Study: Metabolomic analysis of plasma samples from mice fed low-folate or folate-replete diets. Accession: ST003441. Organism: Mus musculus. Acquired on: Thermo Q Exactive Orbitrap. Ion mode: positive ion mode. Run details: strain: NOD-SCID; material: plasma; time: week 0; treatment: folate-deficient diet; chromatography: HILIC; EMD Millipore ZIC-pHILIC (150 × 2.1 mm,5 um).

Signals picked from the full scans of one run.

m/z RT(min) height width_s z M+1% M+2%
873.725 10.98 1.2e5 15 - - -
319.161 11.00 2.2e5 11 - - -
626.455 11.00 1.3e5 9 - - -
626.330 11.00 1.1e5 11 - - -
145.985 11.02 2.3e5 102 - - -
212.015 11.02 2.0e5 13 - - -
212.081 11.02 1.9e5 12 - - -
679.967 11.02 1.8e5 9 - - -
254.938 11.02 1.7e5 46 - - -
152.047 11.06 3.5e5 246 - - -
290.171 11.06 2.9e5 12 - - -
626.413 11.06 2.5e5 7 - - -
257.149 11.06 2.0e5 100 - - -
681.857 11.06 1.1e5 17 - - -
316.126 11.08 3.4e5 9 - - -
310.113 11.08 2.9e5 11 - - -
683.224 11.08 2.8e5 8 - - -
751.543 11.08 1.3e5 8 - - -
348.139 11.08 1.3e5 8 - - -
652.343 11.10 2.1e5 31 - - -
653.432 11.10 1.6e5 30 - - -
193.133 11.10 1.5e5 89 - - -
653.562 11.10 1.2e5 8 - - -
773.587 11.10 1.1e5 12 - - -
812.613 11.11 4.5e5 61 1 46 -
262.907 11.11 1.8e5 43 - - -
781.911 11.11 1.7e5 27 - - -
280.935 11.11 1.4e5 43 - - -
652.255 11.13 1.6e5 11 - - -
783.570 11.15 2.3e5 64 - - -
683.359 11.15 1.4e5 10 - - -
803.470 11.15 1.3e5 11 - - -
347.179 11.17 6.1e5 12 - - -
218.150 11.17 2.0e5 17 - - -
703.573 11.19 5.2e5 62 - - -
142.948 11.19 4.4e5 75 - - -
353.134 11.19 2.3e5 12 - - -
653.518 11.19 2.1e5 10 - - -
365.206 11.19 2.1e5 189 - - -
212.014 11.19 1.9e5 29 - - -
